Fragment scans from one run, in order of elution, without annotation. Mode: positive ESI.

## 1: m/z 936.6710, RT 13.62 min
{"mass_to_charge": [145.054, 153.158, 160.096, 173.124, 207.218, 230.150, 233.176, 250.007, 313.289, 345.322, 366.284, 370.270, 373.197, 395.271, 397.285, 413.282, 413.295, 416.314, 427.435, 433.281, 465.809, 466.425, 494.470, 837.665, 859.725, 918.665, 927.617, 936.661],
 "i": [7, 4, 7, 6, 6, 4, 4, 4, 8, 14, 5, 4, 5, 4, 4, 13, 5, 4, 4, 6, 5, 10, 4, 5, 4, 5, 4, 100]}

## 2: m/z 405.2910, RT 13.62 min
{"mass_to_charge": [115.059, 119.080, 137.040, 139.043, 144.101, 146.108, 151.063, 162.057, 163.066, 173.101, 173.130, 179.090, 191.179, 192.181, 193.164, 203.188, 205.140, 215.142, 233.138, 233.234, 251.086, 262.175, 263.148, 305.100, 327.077, 349.134, 354.350, 355.322],
 "i": [34, 24, 26, 30, 49, 26, 23, 53, 100, 28, 26, 24, 34, 32, 37, 26, 39, 25, 55, 29, 26, 32, 24, 34, 27, 25, 24, 42]}

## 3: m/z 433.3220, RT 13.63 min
{"mass_to_charge": [116.053, 121.113, 147.114, 149.022, 150.022, 150.028, 163.155, 171.122, 187.159, 189.167, 191.093, 205.112, 217.195, 228.109, 229.192, 236.129, 245.198, 272.244, 277.001, 310.308, 338.266, 343.340, 352.080, 383.370, 390.302, 393.315, 393.330, 415.340],
 "i": [10, 6, 8, 100, 5, 11, 10, 9, 9, 5, 5, 7, 6, 17, 7, 5, 6, 6, 5, 10, 10, 8, 5, 16, 5, 20, 12, 9]}

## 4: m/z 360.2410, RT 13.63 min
{"mass_to_charge": [81.061, 116.051, 124.086, 134.043, 161.127, 177.071, 190.041, 201.070, 214.123, 262.157, 263.166, 275.237, 301.249, 317.215, 319.186, 326.991, 332.213, 342.052, 360.236],
 "i": [32, 34, 32, 52, 32, 41, 36, 50, 34, 36, 45, 38, 36, 36, 63, 41, 36, 39, 100]}

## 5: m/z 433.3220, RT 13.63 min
{"mass_to_charge": [67.058, 105.069, 123.054, 123.085, 123.122, 149.024, 150.027, 161.144, 163.066, 177.059, 191.092, 203.180, 205.104, 209.133, 223.121, 233.238, 234.227, 235.159, 267.165, 269.223, 269.236, 293.141, 301.284, 309.133, 315.071, 383.360, 393.326, 433.324],
 "i": [12, 11, 14, 18, 21, 83, 20, 11, 27, 11, 31, 10, 10, 20, 12, 19, 13, 16, 10, 16, 11, 13, 10, 11, 10, 22, 100, 19]}

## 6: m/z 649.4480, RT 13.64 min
{"mass_to_charge": [125.098, 131.086, 211.071, 211.088, 212.101, 219.103, 228.199, 319.207, 331.172, 332.258, 347.195, 349.223, 428.245, 433.210, 437.231, 440.401, 449.291, 475.376, 487.568, 572.488, 587.456, 596.409, 617.488, 621.385, 632.389, 632.423, 632.483, 632.597],
 "i": [28, 37, 27, 55, 41, 25, 32, 30, 37, 32, 30, 25, 39, 28, 34, 27, 100, 51, 46, 42, 30, 46, 37, 37, 34, 28, 32, 34]}

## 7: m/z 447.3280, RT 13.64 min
{"mass_to_charge": [71.082, 71.088, 95.090, 107.090, 143.096, 149.025, 150.029, 165.063, 167.034, 177.068, 184.119, 187.171, 203.186, 235.175, 247.240, 254.295, 275.178, 278.143, 278.824, 308.299, 347.259, 397.395, 406.319, 407.252, 407.332, 407.347, 419.288, 430.352],
 "i": [5, 5, 10, 4, 6, 100, 13, 5, 5, 4, 5, 4, 5, 5, 5, 5, 4, 5, 4, 4, 4, 4, 8, 12, 4, 11, 5, 4]}

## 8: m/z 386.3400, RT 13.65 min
{"mass_to_charge": [57.074, 81.042, 93.073, 100.114, 110.101, 119.079, 123.116, 133.091, 149.100, 150.092, 171.062, 175.117, 175.156, 177.136, 190.072, 271.036, 288.235, 304.208, 312.282, 313.196, 316.263, 327.968, 345.239, 372.266, 380.095],
 "i": [38, 48, 29, 46, 38, 32, 40, 29, 33, 30, 40, 38, 38, 44, 33, 32, 29, 29, 64, 35, 32, 32, 54, 100, 29]}

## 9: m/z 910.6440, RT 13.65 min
{"mass_to_charge": [127.042, 145.049, 235.247, 370.269, 387.260, 387.278, 388.283, 397.294, 398.306, 401.290, 415.306, 416.301, 416.315, 713.583],
 "i": [7, 8, 4, 4, 3, 12, 4, 22, 3, 5, 100, 3, 5, 3]}

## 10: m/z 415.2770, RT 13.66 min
{"mass_to_charge": [69.073, 81.068, 81.073, 85.024, 85.101, 89.057, 95.083, 109.030, 109.106, 112.015, 123.118, 135.086, 146.024, 161.140, 190.070, 190.099, 203.090, 205.198, 237.111, 245.143, 257.232, 283.234, 299.189, 327.221, 341.227, 365.316, 397.328, 397.344],
 "i": [74, 40, 78, 33, 39, 48, 61, 31, 33, 36, 66, 34, 38, 72, 33, 100, 34, 46, 34, 34, 31, 34, 41, 67, 43, 64, 38, 36]}

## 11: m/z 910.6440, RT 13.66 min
{"mass_to_charge": [112.124, 127.039, 145.048, 235.247, 253.254, 387.273, 388.288, 397.294, 397.308, 398.296, 401.288, 401.303, 415.306, 416.312, 713.553],
 "i": [4, 8, 4, 3, 5, 23, 6, 27, 7, 4, 8, 5, 100, 16, 6]}

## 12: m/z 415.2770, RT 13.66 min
{"mass_to_charge": [71.084, 81.038, 83.087, 96.088, 97.100, 99.047, 109.026, 111.118, 122.101, 124.077, 127.041, 129.059, 137.132, 143.087, 161.046, 165.118, 175.063, 191.087, 191.109, 193.121, 204.168, 205.148, 215.170, 241.199, 271.153, 278.210, 301.189, 345.252],
 "i": [35, 39, 42, 33, 68, 48, 30, 33, 36, 42, 57, 29, 30, 54, 42, 29, 38, 30, 48, 43, 49, 29, 48, 100, 35, 43, 30, 39]}

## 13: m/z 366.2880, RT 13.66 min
{"mass_to_charge": [67.054, 86.101, 95.083, 102.067, 107.085, 109.094, 123.116, 137.134, 163.151, 180.069, 183.091, 188.114, 211.132, 224.129, 227.163, 229.156, 235.133, 239.170, 241.170, 284.296, 285.903, 311.206, 324.989, 325.282, 326.965, 338.283, 338.297, 366.291],
 "i": [27, 20, 27, 21, 20, 24, 24, 27, 22, 31, 86, 57, 27, 21, 25, 31, 28, 52, 100, 33, 22, 42, 57, 28, 22, 45, 21, 100]}

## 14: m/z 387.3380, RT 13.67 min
{"mass_to_charge": [67.052, 69.071, 71.084, 83.087, 85.102, 87.042, 95.080, 95.087, 96.056, 97.027, 99.053, 111.113, 124.088, 133.058, 133.099, 149.131, 193.105, 223.128, 267.183, 275.121, 275.163, 295.220, 305.163, 313.150, 313.213, 326.986, 347.338, 370.288],
 "i": [35, 33, 68, 43, 44, 44, 50, 50, 46, 33, 85, 37, 56, 39, 35, 37, 33, 43, 52, 41, 44, 39, 59, 52, 100, 39, 39, 35]}

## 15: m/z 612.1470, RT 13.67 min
{"mass_to_charge": [147.072, 207.027, 207.038, 209.014, 210.913, 223.057, 223.072, 224.069, 248.988, 262.181, 266.997, 276.795, 281.051, 282.053, 283.068, 297.088, 318.937, 334.254, 355.070, 356.069, 356.094, 357.070, 371.100, 372.093, 372.112, 387.251, 553.497, 584.465],
 "i": [5, 6, 6, 3, 5, 15, 19, 7, 3, 5, 3, 5, 73, 17, 12, 12, 5, 4, 100, 17, 11, 5, 5, 3, 9, 3, 4, 4]}

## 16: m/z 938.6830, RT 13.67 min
{"mass_to_charge": [127.043, 243.162, 317.267, 317.278, 344.186, 351.246, 370.318, 387.277, 398.297, 401.297, 410.952, 415.310, 445.353, 573.381, 579.350, 624.193, 672.501, 679.349, 697.565, 714.983, 746.257, 771.513, 781.820, 788.903, 789.422, 876.736, 894.615, 938.682],
 "i": [3, 7, 2, 3, 2, 3, 3, 5, 3, 2, 2, 29, 2, 3, 3, 2, 4, 3, 3, 2, 4, 3, 3, 2, 3, 3, 3, 100]}

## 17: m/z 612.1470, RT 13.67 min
{"mass_to_charge": [73.047, 74.099, 115.076, 205.126, 223.067, 224.063, 224.076, 267.003, 274.736, 281.053, 281.292, 282.054, 282.705, 295.218, 297.076, 297.094, 298.089, 327.232, 341.022, 355.066, 355.082, 356.089, 357.074, 401.963, 467.412, 554.733, 567.207, 576.483],
 "i": [6, 11, 8, 8, 50, 17, 10, 6, 22, 100, 7, 10, 7, 7, 12, 14, 19, 9, 7, 71, 24, 9, 7, 6, 6, 8, 7, 12]}

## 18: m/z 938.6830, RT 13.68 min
{"mass_to_charge": [85.030, 208.114, 253.241, 271.274, 371.262, 387.266, 399.331, 399.815, 402.297, 409.327, 415.304, 415.321, 416.305, 416.318, 419.946, 439.082, 483.307, 489.329, 515.404, 627.360, 716.479, 732.574, 756.314, 798.280, 812.195, 820.410, 850.641, 938.682],
 "i": [5, 5, 4, 5, 4, 6, 5, 6, 5, 7, 21, 8, 5, 4, 5, 6, 4, 6, 7, 6, 6, 4, 4, 7, 5, 4, 6, 100]}

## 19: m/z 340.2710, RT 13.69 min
{"mass_to_charge": [87.047, 111.121, 125.050, 168.080, 184.115, 186.131, 198.128, 216.188, 228.095, 229.108, 251.129, 254.097, 254.189, 255.103, 255.114, 261.143, 269.123, 269.137, 270.125, 281.055, 296.149, 296.237, 297.140, 300.129, 304.131, 309.154, 310.173, 311.164],
 "i": [37, 61, 47, 45, 43, 82, 92, 43, 47, 57, 39, 84, 57, 39, 53, 49, 39, 88, 86, 100, 43, 51, 49, 43, 57, 57, 98, 53]}

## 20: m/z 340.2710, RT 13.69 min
{"mass_to_charge": [81.080, 93.072, 169.002, 171.053, 186.131, 200.137, 203.108, 207.078, 217.159, 226.066, 227.073, 240.175, 241.086, 243.100, 243.200, 254.941, 255.103, 255.124, 268.122, 269.114, 269.127, 269.217, 270.138, 284.153, 285.149, 333.810, 334.947, 340.269],
 "i": [100, 36, 36, 45, 45, 32, 32, 41, 32, 34, 46, 34, 34, 32, 59, 57, 34, 36, 91, 60, 49, 48, 34, 59, 54, 36, 32, 39]}

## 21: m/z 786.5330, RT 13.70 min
{"mass_to_charge": [116.992, 121.105, 143.071, 355.276, 375.159, 381.304, 405.318, 415.336, 429.672, 469.374, 479.355, 509.954, 536.427, 562.607, 564.758, 569.331, 608.554, 615.409, 649.250, 672.378, 686.421, 768.611, 769.385, 784.164, 786.539],
 "i": [2, 1, 1, 1, 1, 1, 1, 2, 2, 1, 1, 2, 2, 1, 2, 1, 1, 1, 1, 1, 1, 1, 2, 1, 100]}

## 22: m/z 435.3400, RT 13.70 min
{"mass_to_charge": [81.074, 93.068, 96.075, 109.099, 110.106, 115.052, 123.117, 135.120, 139.064, 139.109, 149.067, 149.134, 161.129, 163.072, 164.145, 175.145, 202.953, 243.175, 259.149, 287.287, 297.207, 301.286, 394.326, 394.409, 395.317, 395.330, 395.346, 409.211],
 "i": [27, 28, 24, 28, 32, 27, 55, 33, 70, 47, 36, 33, 33, 24, 30, 43, 24, 24, 59, 68, 29, 59, 100, 38, 28, 79, 43, 25]}

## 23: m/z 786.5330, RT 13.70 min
{"mass_to_charge": [161.119, 171.083, 171.136, 311.355, 364.156, 399.178, 491.302, 494.396, 527.937, 533.148, 586.615, 589.330, 605.350, 608.576, 620.159, 663.448, 671.507, 727.716, 770.311, 784.933, 786.538],
 "i": [2, 1, 1, 2, 1, 1, 1, 1, 2, 1, 2, 1, 1, 1, 1, 1, 1, 1, 1, 2, 100]}

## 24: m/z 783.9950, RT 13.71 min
{"mass_to_charge": [59.054, 81.036, 117.090, 157.098, 175.128, 175.139, 185.119, 186.122, 205.093, 215.145, 241.205, 251.189, 273.183, 355.298, 360.751, 371.241, 389.316, 397.183, 429.262, 495.448, 545.372, 577.547, 607.470, 651.958, 677.469, 686.537, 734.899, 737.507],
 "i": [32, 38, 100, 48, 23, 76, 29, 67, 43, 70, 25, 27, 51, 25, 31, 30, 55, 33, 24, 26, 76, 26, 24, 26, 39, 24, 24, 31]}

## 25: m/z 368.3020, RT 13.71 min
{"mass_to_charge": [85.103, 99.047, 161.132, 163.149, 167.992, 175.117, 176.113, 184.120, 185.115, 187.040, 193.132, 195.173, 213.130, 214.157, 220.204, 239.097, 249.149, 265.093, 268.202, 283.147, 325.224, 325.239, 326.982, 327.076, 327.961, 340.226, 340.308, 368.298],
 "i": [34, 43, 36, 34, 33, 85, 31, 43, 31, 33, 50, 47, 40, 41, 34, 66, 31, 36, 36, 41, 34, 38, 74, 45, 36, 34, 85, 100]}

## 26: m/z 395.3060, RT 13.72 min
{"mass_to_charge": [81.070, 97.098, 106.070, 110.105, 111.114, 119.059, 121.103, 121.113, 123.118, 125.130, 136.128, 147.092, 149.133, 151.155, 165.057, 165.160, 171.111, 199.968, 219.218, 233.228, 247.245, 261.252, 267.020, 268.989, 313.334, 320.813, 335.154, 355.376],
 "i": [33, 32, 27, 41, 28, 49, 57, 68, 87, 51, 39, 37, 81, 36, 44, 28, 45, 27, 100, 27, 33, 35, 31, 65, 35, 29, 32, 33]}

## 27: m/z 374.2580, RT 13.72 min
{"mass_to_charge": [88.017, 107.086, 119.084, 135.112, 143.054, 149.039, 175.066, 179.184, 201.156, 205.008, 237.104, 240.081, 248.178, 253.166, 267.998, 268.992, 269.004, 289.124, 295.360, 315.166, 329.159, 331.227, 345.257],
 "i": [29, 36, 41, 32, 38, 32, 79, 100, 44, 44, 29, 29, 68, 62, 35, 32, 48, 43, 32, 32, 36, 46, 36]}

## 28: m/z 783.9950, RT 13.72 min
{"mass_to_charge": [57.037, 99.076, 117.094, 148.051, 157.105, 158.104, 175.133, 186.012, 186.121, 215.142, 215.150, 233.173, 251.202, 291.226, 292.150, 345.998, 355.200, 360.253, 377.107, 389.253, 418.793, 505.333, 629.383, 685.552, 711.497, 737.489, 739.510, 739.552],
 "i": [16, 19, 65, 19, 87, 19, 55, 18, 49, 50, 100, 23, 17, 20, 17, 27, 20, 23, 17, 61, 20, 22, 30, 17, 17, 25, 25, 27]}

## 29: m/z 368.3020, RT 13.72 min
{"mass_to_charge": [81.072, 95.083, 105.075, 133.110, 153.068, 158.105, 161.134, 187.165, 193.092, 199.136, 201.129, 214.124, 227.105, 230.187, 256.173, 257.216, 261.979, 264.071, 294.131, 315.274, 318.239, 326.958, 326.973, 326.991, 327.972, 336.198, 351.312, 351.323],
 "i": [17, 17, 23, 29, 26, 25, 17, 100, 27, 21, 17, 24, 19, 17, 17, 38, 20, 31, 20, 26, 18, 36, 61, 62, 55, 17, 17, 50]}

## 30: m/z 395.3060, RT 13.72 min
{"mass_to_charge": [81.073, 95.094, 99.105, 100.080, 121.107, 121.989, 123.119, 147.079, 162.132, 163.064, 163.151, 181.165, 187.060, 199.968, 205.199, 207.211, 209.096, 225.169, 268.050, 275.277, 280.085, 284.244, 287.151, 303.302, 345.357, 346.350, 351.311, 360.254],
 "i": [23, 34, 23, 30, 36, 44, 100, 53, 26, 23, 29, 37, 59, 47, 26, 26, 26, 33, 23, 25, 23, 27, 56, 25, 47, 24, 40, 36]}

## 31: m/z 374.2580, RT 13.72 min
{"mass_to_charge": [62.984, 84.093, 125.936, 131.088, 135.110, 150.000, 161.045, 164.118, 175.054, 189.078, 191.088, 192.180, 196.072, 205.109, 231.122, 236.141, 246.127, 257.842, 263.132, 268.000, 270.077, 271.005, 287.193, 301.200, 325.292, 333.285, 357.250, 374.258],
 "i": [31, 31, 31, 41, 31, 53, 36, 34, 34, 31, 33, 50, 34, 66, 36, 64, 41, 38, 34, 33, 41, 52, 76, 74, 60, 62, 50, 100]}

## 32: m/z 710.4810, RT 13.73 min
{"mass_to_charge": [133.078, 362.257, 437.275, 467.324, 497.245, 539.094, 553.298, 554.305, 591.363, 592.349, 609.380, 610.357, 610.378, 647.430, 648.431, 649.439, 665.419, 665.441, 666.438],
 "i": [4, 3, 4, 4, 7, 4, 6, 4, 25, 9, 58, 4, 9, 78, 33, 6, 37, 100, 51]}

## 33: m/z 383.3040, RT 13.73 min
{"mass_to_charge": [95.091, 97.103, 123.118, 139.143, 150.062, 151.149, 161.100, 175.114, 183.110, 211.058, 219.097, 231.180, 241.192, 245.197, 259.114, 283.158, 327.084, 338.213, 343.026, 383.299],
 "i": [32, 29, 100, 32, 37, 31, 32, 32, 31, 29, 39, 44, 39, 58, 42, 44, 40, 42, 44, 40]}

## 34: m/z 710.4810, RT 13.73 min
{"mass_to_charge": [408.323, 497.277, 535.306, 553.308, 553.329, 554.306, 591.362, 592.355, 592.380, 609.369, 610.384, 647.399, 647.427, 648.429, 649.439, 665.424, 665.447, 666.436, 666.494, 710.489],
 "i": [3, 3, 5, 19, 6, 5, 34, 6, 10, 65, 32, 20, 100, 44, 10, 54, 88, 64, 5, 6]}

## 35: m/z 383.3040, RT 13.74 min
{"mass_to_charge": [69.078, 70.074, 81.070, 83.085, 109.104, 121.068, 129.090, 168.095, 170.109, 187.110, 189.129, 189.160, 193.084, 203.148, 207.106, 207.213, 214.986, 241.102, 260.192, 286.219, 301.269, 306.233, 311.243, 326.262, 326.996, 327.080, 331.215, 355.196],
 "i": [98, 42, 60, 47, 56, 51, 42, 54, 51, 56, 58, 56, 54, 100, 49, 58, 44, 44, 47, 47, 54, 49, 44, 56, 51, 49, 47, 49]}

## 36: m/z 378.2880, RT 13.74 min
{"mass_to_charge": [109.098, 131.085, 131.093, 163.117, 172.112, 178.165, 200.141, 219.073, 219.210, 279.096, 296.291, 297.224, 301.187, 322.166, 322.256, 323.270, 336.192, 344.193, 348.048, 350.278, 361.205, 362.188, 378.292],
 "i": [34, 29, 68, 32, 26, 26, 35, 28, 66, 66, 26, 26, 51, 29, 37, 100, 29, 34, 37, 63, 38, 26, 35]}

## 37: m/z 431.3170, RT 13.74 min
{"mass_to_charge": [84.089, 109.101, 134.102, 147.077, 147.118, 151.085, 165.049, 167.061, 167.071, 167.079, 173.132, 179.066, 179.073, 179.116, 189.085, 193.091, 207.098, 219.216, 231.156, 259.209, 278.217, 309.062, 343.140, 347.197, 391.303, 391.383, 413.310, 414.318],
 "i": [13, 16, 14, 13, 15, 16, 14, 16, 100, 88, 12, 21, 18, 15, 19, 40, 23, 28, 14, 14, 12, 19, 17, 24, 19, 15, 14, 19]}

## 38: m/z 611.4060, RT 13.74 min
{"mass_to_charge": [109.100, 121.102, 128.108, 161.086, 217.199, 281.053, 281.255, 313.199, 320.200, 324.157, 327.236, 329.200, 331.052, 355.074, 358.258, 443.777, 447.169, 459.295, 482.279, 499.248, 500.248, 555.329, 556.307, 556.317, 561.354, 571.396, 593.376, 606.110],
 "i": [28, 32, 32, 44, 31, 26, 100, 28, 35, 29, 26, 37, 26, 38, 29, 69, 69, 29, 28, 28, 60, 28, 69, 31, 31, 31, 29, 28]}

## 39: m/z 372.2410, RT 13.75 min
{"mass_to_charge": [55.056, 57.070, 73.046, 73.052, 83.089, 107.049, 116.049, 134.094, 135.122, 146.104, 173.095, 193.110, 201.169, 207.133, 213.127, 230.105, 231.113, 244.207, 253.115, 259.142, 266.998, 270.105, 273.746, 312.091, 332.249, 357.074],
 "i": [39, 30, 47, 45, 30, 33, 28, 31, 41, 30, 41, 34, 39, 31, 100, 31, 31, 31, 42, 55, 56, 62, 34, 28, 31, 31]}

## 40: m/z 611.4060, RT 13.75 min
{"mass_to_charge": [134.095, 149.095, 149.102, 149.129, 167.107, 179.062, 198.124, 229.175, 301.185, 309.190, 374.248, 386.310, 419.369, 449.383, 474.378, 489.195, 499.248, 503.339, 548.502, 553.361, 555.326, 564.393, 593.445, 594.377],
 "i": [38, 29, 55, 36, 29, 60, 29, 100, 32, 35, 29, 32, 29, 32, 32, 29, 30, 32, 41, 38, 40, 51, 35, 29]}

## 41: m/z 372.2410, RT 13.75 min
{"mass_to_charge": [69.067, 81.072, 95.082, 103.055, 121.100, 146.101, 147.025, 147.124, 148.109, 149.138, 151.041, 163.064, 177.164, 203.181, 217.112, 235.199, 246.193, 246.234, 259.152, 260.126, 267.003, 299.181, 312.186, 336.266, 343.082, 355.072, 355.240, 355.329],
 "i": [30, 45, 41, 25, 25, 40, 29, 59, 26, 34, 26, 27, 37, 42, 33, 25, 37, 38, 30, 29, 100, 33, 29, 29, 32, 25, 59, 33]}

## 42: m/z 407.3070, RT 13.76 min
{"mass_to_charge": [69.073, 107.090, 123.125, 130.068, 133.086, 147.117, 149.138, 161.136, 162.146, 175.148, 175.156, 177.162, 179.188, 191.182, 193.189, 211.153, 235.237, 240.134, 247.246, 259.097, 259.244, 295.090, 299.165, 357.350, 358.343, 366.412],
 "i": [39, 41, 89, 39, 70, 50, 63, 52, 83, 39, 43, 50, 96, 39, 41, 100, 46, 41, 43, 52, 41, 39, 39, 43, 39, 41]}

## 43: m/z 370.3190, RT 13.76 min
{"mass_to_charge": [73.043, 89.063, 117.068, 135.117, 138.139, 143.088, 148.066, 173.139, 182.028, 189.079, 193.101, 198.139, 199.060, 205.164, 205.207, 214.068, 215.101, 229.105, 230.190, 244.205, 264.175, 267.007, 268.269, 286.192, 326.291, 364.309],
 "i": [32, 29, 29, 59, 32, 29, 29, 35, 40, 43, 36, 40, 54, 83, 57, 29, 33, 29, 52, 29, 29, 29, 33, 100, 36, 41]}

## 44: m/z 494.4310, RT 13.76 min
{"mass_to_charge": [100.110, 100.118, 101.109, 121.070, 139.119, 156.141, 187.021, 187.036, 187.047, 188.038, 188.045, 224.204, 237.246, 238.218, 238.266, 239.213, 256.229, 257.226, 257.244, 279.151, 293.093, 294.244, 450.264, 453.310, 453.325, 453.339, 454.339],
 "i": [3, 5, 3, 3, 7, 3, 6, 30, 44, 17, 4, 3, 4, 37, 5, 5, 100, 3, 4, 3, 3, 4, 3, 4, 5, 7, 8]}

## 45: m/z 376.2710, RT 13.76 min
{"mass_to_charge": [120.092, 133.104, 147.074, 167.999, 205.014, 205.108, 215.091, 237.194, 240.235, 251.045, 254.868, 263.171, 278.170, 280.253, 327.309, 331.097, 359.184, 361.197],
 "i": [64, 56, 50, 56, 50, 61, 50, 53, 53, 56, 56, 100, 50, 50, 78, 50, 86, 50]}

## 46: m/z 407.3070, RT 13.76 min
{"mass_to_charge": [74.091, 85.100, 95.084, 121.106, 123.124, 124.122, 133.081, 147.119, 150.138, 163.149, 176.156, 177.157, 198.192, 210.111, 213.132, 218.204, 231.207, 247.250, 262.277, 275.278, 276.277, 284.281, 294.294, 305.142, 326.336, 359.369, 367.156, 389.338],
 "i": [19, 41, 65, 100, 20, 28, 20, 20, 23, 21, 20, 30, 23, 42, 22, 32, 28, 24, 27, 20, 34, 21, 38, 90, 21, 29, 21, 29]}

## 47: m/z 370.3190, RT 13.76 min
{"mass_to_charge": [62.996, 85.101, 121.101, 127.083, 131.085, 137.057, 149.100, 175.146, 205.152, 220.107, 225.118, 226.075, 227.021, 235.955, 241.153, 243.119, 265.175, 271.142, 314.339, 324.981, 327.180, 328.217, 353.229],
 "i": [57, 43, 45, 89, 48, 41, 45, 100, 48, 61, 64, 52, 43, 64, 57, 64, 48, 41, 59, 50, 45, 57, 43]}

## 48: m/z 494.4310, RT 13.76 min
{"mass_to_charge": [100.113, 109.100, 116.055, 125.134, 130.160, 156.136, 157.147, 187.039, 188.039, 226.185, 238.219, 252.195, 256.225, 256.237, 257.236, 341.361, 368.359, 383.142, 448.462, 453.337, 454.329, 454.343, 454.396, 459.214, 459.374, 459.402, 476.348, 476.479],
 "i": [17, 6, 12, 6, 18, 6, 5, 57, 9, 5, 37, 5, 100, 64, 28, 6, 7, 10, 7, 44, 9, 17, 7, 8, 5, 5, 5, 11]}

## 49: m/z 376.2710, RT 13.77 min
{"mass_to_charge": [69.067, 121.063, 123.117, 131.051, 157.117, 164.875, 213.123, 237.162, 259.128, 277.178, 307.247, 325.282, 331.165, 331.186, 348.271, 376.267],
 "i": [28, 26, 24, 30, 65, 30, 24, 35, 26, 27, 24, 27, 31, 24, 32, 100]}

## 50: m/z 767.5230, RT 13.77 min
{"mass_to_charge": [168.100, 211.212, 253.286, 261.705, 287.187, 337.278, 379.302, 385.341, 475.383, 507.319, 510.337, 538.308, 624.403, 661.053, 683.515, 727.001, 732.412, 767.530],
 "i": [4, 3, 2, 5, 2, 2, 3, 2, 2, 3, 2, 2, 2, 3, 2, 4, 2, 100]}

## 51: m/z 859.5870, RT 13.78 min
{"mass_to_charge": [159.141, 179.113, 333.230, 393.056, 452.430, 453.113, 461.010, 547.340, 629.300, 629.901, 671.448, 770.616, 777.979, 778.935, 836.928, 839.595, 859.592],
 "i": [4, 13, 4, 9, 5, 4, 8, 20, 7, 4, 12, 4, 4, 4, 4, 5, 100]}

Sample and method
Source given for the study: cover crops
Preparation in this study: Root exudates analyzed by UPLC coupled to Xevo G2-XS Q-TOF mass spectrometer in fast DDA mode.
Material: root exudate
Data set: CoverCrop RootExudates LCMS/MS DDA
